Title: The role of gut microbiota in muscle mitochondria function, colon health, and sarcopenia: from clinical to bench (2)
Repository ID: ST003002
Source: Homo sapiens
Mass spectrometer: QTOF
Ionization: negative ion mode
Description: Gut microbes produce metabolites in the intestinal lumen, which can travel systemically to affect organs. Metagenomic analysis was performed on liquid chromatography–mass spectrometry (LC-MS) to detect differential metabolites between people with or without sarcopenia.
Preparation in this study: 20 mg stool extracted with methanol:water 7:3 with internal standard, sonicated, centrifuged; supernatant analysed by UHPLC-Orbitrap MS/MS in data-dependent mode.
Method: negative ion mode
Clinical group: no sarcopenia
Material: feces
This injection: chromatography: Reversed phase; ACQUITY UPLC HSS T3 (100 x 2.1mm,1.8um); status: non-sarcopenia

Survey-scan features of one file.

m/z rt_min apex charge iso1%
217.144 5.28 5.5e2 - -
241.144 5.29 3.9e2 - -
103.977 5.29 2.9e2 - -
443.113 5.30 6.2e2 - -
289.915 5.30 5.6e2 - -
215.129 5.30 3.8e2 - -
407.137 5.31 9.6e2 - -
277.141 5.31 9.6e2 - -
428.227 5.31 8.6e2 - -
401.209 5.31 6.2e2 - -
261.021 5.31 5.8e2 - -
425.253 5.31 5.0e2 - -
269.087 5.31 4.6e2 - -
247.025 5.31 4.1e2 - -
347.929 5.31 3.6e2 - -
353.128 5.31 1.3e3 - -
199.097 5.31 8.6e2 - -
185.035 5.31 8.4e2 - -
356.102 5.31 5.0e2 - -
269.951 5.31 4.3e2 - -
373.186 5.31 4.0e2 - -
492.294 5.31 3.2e2 - -
429.194 5.32 8.3e2 - -
421.258 5.32 5.6e2 - -
117.020 5.32 5.1e2 - -
287.918 5.33 6.5e2 - -
125.061 5.33 4.7e2 - -
393.194 5.33 4.0e2 - -
119.037 5.33 2.8e2 - -
225.112 5.36 6.7e2 - -
542.259 5.36 3.9e2 - -
220.846 5.36 6.3e2 - -
181.124 5.36 5.9e2 - -
258.819 5.36 4.9e2 - -
103.921 5.36 3.5e2 - -
501.320 5.37 3.6e2 - -
217.144 5.38 5.6e2 - -
672.303 5.38 4.9e2 - -
381.227 5.38 4.7e2 - -
259.060 5.39 6.3e2 - -
981.016 5.39 3.0e2 - -
249.978 5.39 2.6e2 - -
465.285 5.40 5.9e2 - -
297.983 5.40 5.8e2 - -
274.144 5.40 5.7e2 - -
173.013 5.41 3.4e2 - -
127.871 5.44 3.0e2 - -
203.832 5.45 6.6e2 - -
363.940 5.45 3.1e2 - -
217.144 5.46 8.3e2 - -
166.866 5.46 4.7e2 - -
103.920 5.46 2.9e2 - -
110.984 5.46 2.7e2 - -
143.991 5.46 2.7e2 - -
415.140 5.47 4.9e2 - -
515.268 5.47 4.4e2 - -
386.172 5.47 3.6e2 - -
379.212 5.48 4.6e2 - -
254.949 5.48 3.2e2 - -
261.813 5.48 3.0e2 - -
222.831 5.49 6.8e2 - -
441.240 5.50 9.3e2 - -
465.284 5.50 8.9e2 - -
222.836 5.50 3.7e2 - -
417.122 5.50 3.7e2 - -
373.092 5.51 1.2e3 - -
444.140 5.51 8.7e2 - -
381.145 5.51 5.8e2 - -
387.201 5.51 4.9e2 - -
308.105 5.51 4.8e2 - -
436.086 5.51 3.6e2 - -
261.170 5.51 2.9e2 - -
317.113 5.51 1.3e3 - -
335.124 5.51 1.2e3 - -
396.993 5.51 1.1e3 - -
432.969 5.51 9.2e2 - -
434.967 5.51 8.8e2 - -
398.990 5.52 8.4e2 - -
268.953 5.53 3.5e2 - -
119.037 5.54 2.9e2 - -
218.006 5.57 2.5e2 - -
170.885 5.58 5.0e2 - -
273.076 5.59 5.0e2 - -
118.920 5.59 2.9e2 - -
127.871 5.60 3.2e2 - -
257.174 5.60 2.8e2 - -
353.233 5.61 6.8e2 - -
215.129 5.61 8.1e2 - -
501.318 5.61 3.0e2 - -
129.092 5.63 1.3e3 - -
369.173 5.64 7.0e2 - -
210.950 5.64 6.5e2 - -
119.947 5.65 4.5e2 - -
194.956 5.65 3.9e2 - -
345.227 5.65 3.4e2 - -
172.994 5.65 8.9e2 - -
403.269 5.66 9.8e2 - -
127.113 5.67 8.4e2 - -
256.822 5.67 5.3e2 - -
223.840 5.68 8.1e2 - -
198.907 5.68 6.1e2 - -
383.152 5.68 4.1e2 - -
442.189 5.69 6.6e2 - -
253.826 5.70 3.6e2 - -
192.958 5.70 1.1e3 - -
413.255 5.70 5.2e2 - -
440.275 5.70 3.9e2 - -
268.953 5.70 3.4e2 - -
431.209 5.72 3.3e2 - -
520.909 5.72 2.7e2 - -
428.175 5.73 5.7e2 - -
528.263 5.73 5.6e2 - -
201.802 5.74 9.7e2 - -
263.628 5.74 6.4e2 - -
366.937 5.74 4.9e2 - -
218.079 5.74 4.6e2 - -
220.094 5.74 4.0e2 - -
612.386 5.75 9.5e2 - -
489.281 5.75 8.6e2 - -
364.940 5.75 6.1e2 - -
571.216 5.75 4.6e2 - -
527.228 5.75 1.1e3 1 28
505.248 5.75 8.4e2 - -
572.115 5.75 6.8e2 - -
272.128 5.75 6.5e2 - -
503.266 5.75 6.5e2 - -
550.185 5.75 5.2e2 - -
837.546 5.75 5.0e2 - -
450.190 5.75 4.4e2 - -
595.419 5.75 4.0e2 - -
544.198 5.75 3.6e2 - -
565.268 5.75 2.9e2 - -
103.977 5.75 2.8e2 - -
227.129 5.77 9.6e2 - -
283.117 5.78 1.2e3 - -
241.144 5.80 3.5e2 - -
522.305 5.81 3.2e2 - -
406.267 5.82 8.0e2 - -
536.321 5.84 5.6e2 - -
173.013 5.84 3.5e2 - -
383.152 5.85 7.9e2 - -
459.951 5.85 7.4e2 - -
421.977 5.85 6.5e2 - -
457.953 5.85 6.2e2 - -
423.975 5.85 3.7e2 - -
513.341 5.85 6.9e2 - -
429.195 5.85 3.6e2 - -
211.000 5.86 3.3e2 - -
441.240 5.87 9.6e2 1 24
151.077 5.87 5.2e2 - -
514.283 5.88 6.5e2 - -
484.272 5.88 3.7e2 - -
329.066 5.89 5.8e2 - -
229.144 5.89 3.2e2 - -
401.086 5.90 3.8e2 - -
363.941 5.90 3.3e2 - -
519.331 5.90 4.6e2 - -
568.328 5.91 3.4e2 - -
508.329 5.92 3.6e2 - -
125.874 5.93 4.2e2 - -
179.841 5.93 4.1e2 - -
257.175 5.94 5.3e2 - -
392.228 5.94 3.1e2 - -
364.938 5.95 2.7e2 - -
145.864 5.95 2.7e2 - -
269.136 5.95 3.3e2 - -
194.956 5.96 5.3e2 - -
222.831 5.96 4.3e2 - -
193.816 5.97 5.0e2 - -
166.865 5.97 4.4e2 - -
311.998 5.97 4.0e2 - -
177.845 5.97 3.9e2 - -
173.118 5.97 2.8e2 - -
119.037 5.98 3.7e2 - -
218.006 5.98 2.5e2 - -
195.933 5.99 8.8e2 - -
143.071 5.99 3.4e2 - -
520.908 6.00 2.8e2 - -
413.199 6.00 4.3e2 - -
464.300 6.01 4.9e2 - -
103.977 6.01 3.3e2 - -
253.827 6.02 4.3e2 - -
591.316 6.03 3.5e2 - -
429.245 6.03 3.4e2 - -
231.159 6.05 4.2e2 - -
363.941 6.05 3.2e2 - -
188.137 6.05 7.9e2 - -
258.819 6.05 4.3e2 - -
269.137 6.05 3.0e2 - -
272.128 6.06 1.1e3 - -
110.984 6.06 3.5e2 - -
438.095 6.08 1.0e3 - -
459.237 6.09 1.3e3 - -
222.830 6.09 5.2e2 - -
495.331 6.10 4.7e2 - -
179.841 6.10 4.5e2 - -
405.263 6.11 5.6e2 - -
255.159 6.11 3.5e2 - -
653.195 6.12 9.5e2 1 40
213.113 6.12 8.7e2 - -
